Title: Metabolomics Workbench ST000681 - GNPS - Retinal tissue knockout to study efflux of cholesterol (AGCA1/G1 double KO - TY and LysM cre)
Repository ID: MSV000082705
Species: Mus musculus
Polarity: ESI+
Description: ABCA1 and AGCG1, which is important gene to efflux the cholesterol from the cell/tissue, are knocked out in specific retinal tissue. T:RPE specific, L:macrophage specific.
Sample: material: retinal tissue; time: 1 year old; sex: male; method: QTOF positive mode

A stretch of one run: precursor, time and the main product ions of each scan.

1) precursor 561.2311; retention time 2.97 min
(561.238;40.2)
(556.501;9.5)
(556.466;12.6)
(556.434;38.9)
(556.363;23.8)
(556.268;61.0)
(539.259;100.0)
(518.411;18.4)
(518.363;33.1)
(518.326;18.6)
(501.332;11.7)
(483.363;22.2)
(478.386;14.6)
(478.351;14.7)
(473.387;14.6)
(473.340;13.2)
(473.282;20.4)
(473.261;30.4)
(449.331;17.1)
(441.313;12.5)
(399.327;15.4)
(399.303;10.8)
(399.229;18.8)
(383.329;23.3)
(383.312;8.3)
(381.302;90.9)
(373.102;14.3)
(372.108;11.7)
(371.228;20.6)
(301.142;61.1)
(269.103;9.4)
(265.254;8.2)
(231.082;11.2)
(223.059;9.5)
(175.017;14.1)
(159.071;76.7)

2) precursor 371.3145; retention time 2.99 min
(371.314;9.2)
(354.335;1.4)
(353.309;2.8)
(317.253;1.3)
(317.207;2.6)
(317.163;5.2)
(317.139;4.8)
(317.120;13.7)
(317.094;3.3)
(313.948;1.3)
(312.307;5.8)
(309.287;3.2)
(309.270;1.9)
(309.259;1.9)
(309.234;7.1)
(309.212;4.8)
(309.165;1.3)
(309.150;1.3)
(309.133;2.9)
(284.339;2.8)
(284.295;100.0)
(284.155;1.2)
(256.259;1.2)
(251.191;2.3)
(173.115;1.9)
(157.091;1.4)
(151.050;1.4)
(149.023;4.3)
(147.065;4.7)
(129.055;3.3)
(89.117;2.1)
(88.113;7.6)
(71.086;1.4)
(59.063;32.6)

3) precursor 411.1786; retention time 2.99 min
(411.182;8.1)
(408.373;8.8)
(408.316;21.1)
(408.299;10.7)
(408.219;7.0)
(391.336;8.4)
(391.295;5.8)
(391.275;5.4)
(371.395;4.8)
(371.363;9.6)
(371.323;3.8)
(371.240;12.2)
(371.206;8.6)
(371.167;3.8)
(362.312;6.6)
(317.118;19.5)
(312.303;11.9)
(311.318;3.5)
(309.243;8.8)
(292.993;3.4)
(284.295;100.0)
(284.234;4.2)
(266.166;11.5)
(251.182;7.9)
(251.047;4.7)
(250.178;43.8)
(248.155;4.7)
(236.164;11.9)
(195.143;3.5)
(195.121;27.1)
(180.103;4.0)
(167.038;9.5)
(164.104;3.8)
(151.098;4.3)
(149.024;29.8)
(133.066;15.8)

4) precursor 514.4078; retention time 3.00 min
(514.407;9.6)
(497.370;7.1)
(479.398;6.0)
(413.350;7.5)
(413.311;31.4)
(413.267;100.0)
(411.373;8.9)
(411.312;15.3)
(411.273;13.0)
(411.182;7.1)
(408.366;6.7)
(408.333;4.1)
(408.300;18.1)
(406.289;3.3)
(391.345;12.1)
(371.333;5.3)
(371.268;4.9)
(371.209;5.3)
(317.174;5.9)
(317.120;7.1)
(301.141;4.5)
(284.298;32.2)
(279.157;6.1)
(276.263;13.4)
(275.255;9.1)
(251.187;5.2)
(250.175;12.0)
(236.156;7.1)
(195.132;3.7)
(195.120;3.8)
(181.081;6.4)
(171.027;5.2)
(149.024;5.1)
(135.071;3.4)
(125.026;6.2)
(57.075;4.2)

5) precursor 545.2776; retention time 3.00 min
(545.280;39.7)
(514.417;3.1)
(514.388;2.2)
(514.284;3.4)
(497.382;1.8)
(479.364;1.8)
(435.169;100.0)
(413.319;4.0)
(413.266;26.7)
(411.310;3.5)
(411.236;2.2)
(408.362;2.3)
(408.302;3.5)
(391.294;1.4)
(379.109;8.8)
(371.385;1.5)
(371.364;1.8)
(371.315;1.8)
(371.220;1.7)
(371.174;2.4)
(317.119;2.9)
(301.147;2.0)
(284.295;8.9)
(276.264;2.0)
(266.178;2.0)
(250.179;2.3)
(247.137;1.8)
(247.016;1.4)
(245.102;1.4)
(236.166;1.7)
(229.003;36.0)
(195.126;1.4)
(183.042;18.1)
(165.032;5.8)
(131.025;1.6)
(119.087;2.2)

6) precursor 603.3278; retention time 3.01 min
(579.520;1.0)
(579.405;1.0)
(579.301;3.1)
(553.382;1.5)
(553.256;100.0)
(545.275;4.1)
(435.172;13.3)
(419.179;3.7)
(413.279;1.7)
(301.144;23.3)
(229.007;1.7)
(59.063;2.4)

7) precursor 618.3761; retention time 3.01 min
(618.382;27.5)
(608.464;21.4)
(608.398;2.4)
(608.373;1.4)
(608.312;1.2)
(603.436;2.6)
(603.330;14.7)
(603.199;2.0)
(591.441;2.1)
(579.434;1.8)
(579.401;3.8)
(579.338;1.2)
(579.304;1.4)
(553.258;100.0)
(545.295;3.3)
(545.275;1.6)
(545.255;1.1)
(435.173;11.9)
(419.185;3.7)
(413.255;3.0)
(313.147;1.4)
(309.297;1.4)
(309.278;8.6)
(301.142;15.0)
(88.114;26.5)
(88.076;1.5)

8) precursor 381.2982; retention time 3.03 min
(381.293;100.0)
(366.336;1.5)
(366.315;8.4)
(366.283;9.7)
(366.259;79.7)
(366.197;7.6)
(364.325;7.6)
(311.288;4.2)
(311.260;17.6)
(311.219;14.1)
(311.181;12.7)
(311.134;5.6)
(293.209;2.7)
(281.249;2.7)
(281.228;2.7)
(281.209;2.7)
(281.167;4.0)
(279.101;6.7)
(279.089;4.0)
(241.121;3.7)
(207.091;12.2)
(206.087;5.2)
(205.087;5.7)
(199.077;3.4)
(191.172;4.4)
(185.090;2.2)
(157.024;3.0)
(151.031;38.5)
(150.029;36.8)
(149.026;16.8)
(133.096;1.8)
(103.135;13.8)
(103.092;7.1)
(102.129;34.1)
(84.084;5.9)
(59.065;5.5)

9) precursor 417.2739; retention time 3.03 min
(417.271;79.0)
(399.379;1.8)
(399.330;7.1)
(381.345;14.0)
(381.294;100.0)
(381.259;8.5)
(381.211;4.4)
(366.345;10.7)
(366.305;2.6)
(366.276;14.5)
(366.257;29.2)
(366.138;5.1)
(363.299;2.6)
(331.303;1.6)
(321.301;3.2)
(311.295;12.6)
(311.267;2.4)
(311.239;6.3)
(301.131;1.6)
(294.210;5.4)
(279.229;3.0)
(279.100;5.4)
(279.088;5.8)
(217.141;2.0)
(207.095;2.9)
(205.097;3.2)
(175.148;1.8)
(157.101;2.8)
(155.092;1.7)
(151.041;1.6)
(151.025;13.2)
(150.028;10.8)
(149.025;11.6)
(139.124;2.6)
(133.065;1.5)
(59.063;4.6)

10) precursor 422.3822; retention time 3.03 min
(417.380;2.3)
(417.361;2.3)
(417.331;4.9)
(417.270;100.0)
(416.965;2.3)
(399.320;3.7)
(381.334;6.8)
(381.296;52.4)
(368.323;2.8)
(366.295;7.1)
(366.259;28.2)
(366.201;11.0)
(353.352;2.1)
(353.344;3.5)
(335.139;2.7)
(311.312;2.0)
(311.299;2.0)
(311.255;3.9)
(293.236;1.9)
(281.179;2.8)
(281.160;1.9)
(279.099;2.5)
(279.084;1.9)
(252.063;4.4)
(196.092;2.1)
(195.132;3.9)
(195.116;5.4)
(151.025;3.6)
(150.027;3.2)
(149.024;5.9)
(139.104;1.7)
(133.095;2.8)
(133.084;5.6)
(131.094;1.7)
(127.083;1.7)
(59.063;2.8)

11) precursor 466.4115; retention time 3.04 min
(466.417;17.2)
(449.376;36.6)
(432.325;7.9)
(432.266;28.4)
(432.219;7.1)
(422.374;15.1)
(422.352;10.9)
(417.349;6.2)
(417.272;100.0)
(417.231;6.2)
(417.163;8.5)
(415.256;10.8)
(415.211;67.3)
(405.367;14.5)
(381.300;69.6)
(381.266;10.8)
(381.239;12.3)
(381.221;4.4)
(366.363;8.7)
(366.265;25.8)
(349.300;10.6)
(321.292;4.1)
(281.142;13.9)
(239.155;10.6)
(224.066;4.5)
(209.139;4.4)
(207.088;3.3)
(195.122;25.0)
(177.114;11.6)
(154.122;8.5)
(151.139;4.7)
(149.021;6.5)
(135.080;29.2)
(133.085;21.0)
(119.087;3.7)
(89.061;6.8)

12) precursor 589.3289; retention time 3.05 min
(589.323;100.0)
(587.450;1.0)
(569.399;5.0)
(569.359;0.6)
(569.325;0.7)
(569.229;16.0)
(548.469;0.6)
(548.444;0.9)
(548.420;0.8)
(548.298;1.2)
(531.339;0.8)
(531.271;57.6)
(417.269;1.3)
(411.184;4.0)
(397.202;5.3)
(381.297;0.6)
(381.204;0.6)
(307.118;2.0)
(263.127;2.9)
(235.147;0.6)
(59.063;47.6)

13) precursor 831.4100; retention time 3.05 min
(831.401;3.8)
(771.536;1.2)
(589.425;1.1)
(589.323;100.0)
(569.402;2.2)
(569.225;6.5)
(553.254;17.0)
(531.270;27.5)
(397.201;2.0)
(301.139;2.8)
(263.133;1.0)

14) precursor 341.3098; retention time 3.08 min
(341.312;2.1)
(337.272;22.9)
(337.216;100.0)
(337.157;16.6)
(337.116;12.5)
(285.239;1.9)
(283.277;3.8)
(283.254;9.5)
(283.171;21.0)
(283.122;5.7)
(281.287;5.7)
(279.089;9.2)
(273.255;13.1)
(273.213;11.2)
(273.169;36.9)
(273.128;5.6)
(265.257;5.5)
(265.185;3.7)
(256.271;5.4)
(251.050;3.6)
(247.251;7.1)
(239.144;14.0)
(225.158;4.2)
(217.198;15.0)
(209.073;4.9)
(203.180;12.9)
(181.085;4.6)
(171.146;3.0)
(163.146;8.0)
(149.133;5.3)
(149.023;59.3)
(133.098;3.9)
(127.079;2.6)
(85.065;4.2)
(62.988;3.6)
(59.063;43.2)

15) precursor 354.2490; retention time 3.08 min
(345.361;1.5)
(345.304;24.8)
(345.246;2.4)
(345.209;1.8)
(345.142;1.7)
(344.988;2.1)
(341.318;2.3)
(341.274;2.7)
(341.155;1.5)
(341.094;4.7)
(337.318;4.0)
(337.222;21.5)
(337.173;2.1)
(328.098;1.8)
(327.290;100.0)
(309.272;2.0)
(309.229;4.1)
(285.169;1.9)
(283.265;4.8)
(279.087;3.3)
(273.249;1.6)
(273.168;9.2)
(271.289;2.1)
(271.265;4.9)
(265.258;1.6)
(262.981;2.8)
(253.252;29.1)
(239.148;1.5)
(235.241;2.1)
(203.128;1.9)
(191.184;1.8)
(175.131;3.5)
(151.149;2.3)
(149.028;2.0)
(87.046;4.1)
(59.051;4.1)

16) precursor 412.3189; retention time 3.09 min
(395.352;1.8)
(395.297;1.5)
(395.266;3.5)
(391.348;1.6)
(391.321;2.2)
(391.284;15.6)
(391.229;1.1)
(391.206;1.1)
(377.340;1.4)
(376.311;1.5)
(367.282;99.5)
(352.309;2.1)
(345.298;4.8)
(327.289;6.7)
(279.164;6.4)
(275.257;12.3)
(167.035;11.0)
(149.024;100.0)
(121.028;2.1)
(107.072;2.1)
(89.061;1.4)
(87.048;1.8)
(59.063;1.4)

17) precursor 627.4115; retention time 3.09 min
(412.456;13.3)
(412.441;3.4)
(412.369;2.3)
(412.312;10.9)
(412.283;5.0)
(412.242;1.5)
(395.358;1.4)
(395.342;2.4)
(395.259;3.7)
(392.986;1.2)
(391.370;1.3)
(391.330;1.3)
(391.285;19.1)
(391.232;1.8)
(377.348;4.9)
(376.318;1.3)
(367.282;100.0)
(352.306;3.4)
(350.313;1.7)
(349.316;1.7)
(345.309;1.7)
(327.307;1.1)
(327.287;1.9)
(301.140;2.4)
(279.168;3.0)
(279.156;2.7)
(275.281;1.1)
(275.258;24.6)
(244.260;1.8)
(219.174;12.0)
(203.143;1.3)
(167.035;5.5)
(149.024;38.5)
(59.064;6.5)

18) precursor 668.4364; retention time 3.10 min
(627.529;4.1)
(627.500;6.3)
(627.456;24.0)
(627.424;36.3)
(627.387;3.4)
(627.315;4.1)
(610.394;2.7)
(412.451;15.4)
(412.336;4.2)
(412.312;16.6)
(412.253;1.7)
(395.372;2.7)
(395.347;5.7)
(395.294;7.3)
(395.272;1.6)
(395.256;1.6)
(391.359;2.2)
(391.286;25.7)
(377.351;5.6)
(377.324;2.6)
(371.088;1.6)
(367.285;100.0)
(367.243;1.6)
(351.303;2.0)
(345.315;1.5)
(345.296;4.3)
(327.286;5.9)
(327.226;2.0)
(301.147;1.7)
(279.159;5.5)
(275.260;25.1)
(219.199;3.2)
(219.174;37.3)
(167.037;6.3)
(149.024;20.9)
(59.063;5.2)

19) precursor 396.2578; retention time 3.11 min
(383.331;64.3)
(383.255;42.9)
(383.201;1.3)
(383.183;1.5)
(383.157;1.1)
(379.235;1.1)
(378.329;1.1)
(365.341;4.2)
(365.311;1.5)
(361.241;1.5)
(359.250;8.9)
(355.264;2.5)
(351.298;1.8)
(345.246;1.4)
(341.271;1.6)
(341.239;20.4)
(327.291;100.0)
(327.256;4.5)
(327.228;1.0)
(327.078;15.7)
(323.223;2.4)
(301.168;1.9)
(301.140;24.6)
(271.270;3.2)
(251.003;1.2)
(231.155;1.5)
(217.158;1.7)
(217.138;1.1)
(203.135;1.4)
(183.102;1.0)
(179.058;2.1)
(175.122;1.0)
(173.144;1.0)
(135.118;2.0)
(101.060;2.0)
(59.061;1.9)

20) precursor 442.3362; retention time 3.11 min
(442.341;17.6)
(425.304;23.3)
(407.262;8.4)
(402.360;91.2)
(402.316;10.0)
(402.290;6.1)
(401.309;3.8)
(400.271;6.1)
(396.310;4.5)
(396.282;4.9)
(396.254;14.7)
(385.341;6.7)
(385.294;5.9)
(383.329;64.0)
(383.260;31.8)
(383.169;4.4)
(382.275;9.8)
(382.252;3.7)
(367.337;5.8)
(367.307;4.7)
(342.223;8.0)
(341.247;9.9)
(341.227;18.3)
(327.296;100.0)
(327.221;8.6)
(327.186;8.2)
(327.078;16.0)
(323.230;7.3)
(301.141;24.2)
(271.266;4.4)
(269.246;16.8)
(174.981;5.0)
(174.151;20.1)
(156.144;5.6)
(145.103;5.6)
(59.055;7.2)

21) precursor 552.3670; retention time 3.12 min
(535.348;6.0)
(461.280;6.5)
(449.410;5.3)
(449.365;10.6)
(449.340;32.3)
(449.309;30.4)
(449.271;12.1)
(449.213;15.1)
(443.346;11.6)
(443.326;13.0)
(443.266;100.0)
(442.337;14.9)
(431.349;5.4)
(425.311;17.6)
(402.406;5.9)
(402.354;49.0)
(402.303;8.2)
(401.261;9.9)
(389.263;23.7)
(389.251;5.1)
(385.334;8.4)
(383.329;26.5)
(383.252;47.4)
(381.273;7.6)
(367.317;5.8)
(367.283;84.6)
(367.239;8.2)
(359.248;34.5)
(345.231;30.1)
(341.236;73.0)
(327.291;29.0)
(327.221;66.8)
(323.229;12.0)
(309.224;6.1)
(119.085;13.7)
(59.066;5.5)

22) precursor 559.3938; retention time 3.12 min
(552.430;41.4)
(552.383;15.4)
(552.355;10.3)
(552.314;11.7)
(535.337;19.5)
(449.364;15.2)
(449.338;29.9)
(449.295;29.4)
(443.319;6.6)
(443.294;8.9)
(443.265;73.7)
(442.341;9.2)
(442.285;7.9)
(425.315;24.5)
(412.313;10.1)
(407.270;12.6)
(402.394;16.9)
(402.349;31.4)
(401.257;12.5)
(393.346;6.2)
(389.273;17.8)
(383.330;11.7)
(383.259;15.9)
(383.237;8.6)
(367.283;100.0)
(359.244;34.2)
(345.229;22.8)
(341.239;60.7)
(327.309;6.2)
(327.291;16.8)
(327.271;6.8)
(327.219;56.5)
(301.140;22.8)
(297.281;16.1)
(237.106;5.8)
(59.063;25.1)

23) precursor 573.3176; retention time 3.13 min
(573.317;34.9)
(559.432;37.8)
(559.404;43.1)
(559.378;18.2)
(559.336;18.2)
(559.306;43.4)
(552.445;15.1)
(552.400;20.7)
(552.345;18.1)
(552.299;14.1)
(552.257;16.1)
(542.417;12.0)
(535.357;30.7)
(449.362;26.1)
(449.336;42.3)
(449.283;27.9)
(443.302;34.9)
(443.268;100.0)
(442.321;10.8)
(426.328;27.7)
(425.327;10.6)
(400.282;13.2)
(389.271;23.7)
(383.335;26.1)
(383.251;34.5)
(367.276;82.8)
(359.248;23.5)
(345.232;19.9)
(341.239;53.7)
(327.296;31.0)
(327.223;64.8)
(315.223;19.5)
(297.278;10.3)
(184.074;10.5)
(161.133;31.9)
(119.090;21.4)

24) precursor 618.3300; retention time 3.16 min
(618.330;78.2)
(602.356;100.0)
(384.190;5.0)
(351.309;20.8)
(301.142;2.1)
(219.175;5.1)
(166.023;3.1)

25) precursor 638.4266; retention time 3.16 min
(638.428;14.3)
(621.302;1.6)
(618.331;100.0)
(602.358;74.3)
(582.247;1.1)
(384.189;2.8)
(351.308;9.9)
(219.174;2.0)
(59.063;8.9)

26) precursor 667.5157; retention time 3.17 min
(667.519;100.0)
(665.394;0.5)
(638.425;13.4)
(638.313;2.9)
(625.516;0.7)
(621.328;0.6)
(621.297;0.8)
(618.331;41.6)
(607.495;10.9)
(602.356;29.0)
(600.436;0.5)
(401.253;1.1)
(384.190;0.6)
(383.247;3.9)
(359.246;2.2)
(351.310;4.1)
(345.232;4.3)
(341.237;8.4)
(327.221;13.1)
(323.228;2.8)
(309.211;3.8)
(219.173;0.5)

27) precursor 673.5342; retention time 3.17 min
(673.535;53.8)
(667.520;100.0)
(638.432;5.5)
(638.308;2.1)
(631.510;1.1)
(621.302;1.1)
(618.329;24.8)
(607.499;10.0)
(602.354;17.5)
(401.264;1.5)
(389.264;5.1)
(383.250;4.5)
(367.283;18.0)
(359.247;3.6)
(351.307;1.0)
(345.230;8.4)
(341.236;13.1)
(329.244;91.8)
(328.201;1.2)
(327.221;19.0)
(323.223;1.4)
(309.211;2.1)

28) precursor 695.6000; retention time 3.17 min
(695.599;35.8)
(673.532;54.7)
(673.389;2.6)
(667.520;52.9)
(638.441;2.9)
(638.410;1.4)
(631.521;2.5)
(618.328;13.4)
(607.496;4.8)
(602.357;8.3)
(580.537;8.2)
(389.264;4.5)
(383.247;1.5)
(367.284;16.0)
(359.245;1.1)
(351.309;100.0)
(350.304;2.0)
(350.195;1.3)
(345.233;2.2)
(341.256;1.2)
(341.234;3.0)
(329.243;94.8)
(328.209;1.3)
(327.221;5.5)
(315.226;1.1)
(59.064;1.6)

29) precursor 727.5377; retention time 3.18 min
(727.536;7.9)
(719.562;100.0)
(695.596;1.1)
(667.518;65.9)
(607.495;3.0)
(443.268;14.0)
(383.250;3.8)
(345.232;2.1)
(341.237;2.1)
(327.221;5.2)
(309.210;1.9)

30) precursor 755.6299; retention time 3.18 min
(755.632;20.4)
(727.538;6.0)
(719.561;57.7)
(685.532;1.1)
(668.529;1.3)
(667.519;100.0)
(607.492;3.0)
(443.270;19.9)
(411.249;1.9)
(401.262;1.1)
(383.252;6.3)
(359.253;1.5)
(345.231;6.1)
(341.240;4.4)
(327.222;16.5)
(309.212;1.8)
(59.063;3.1)
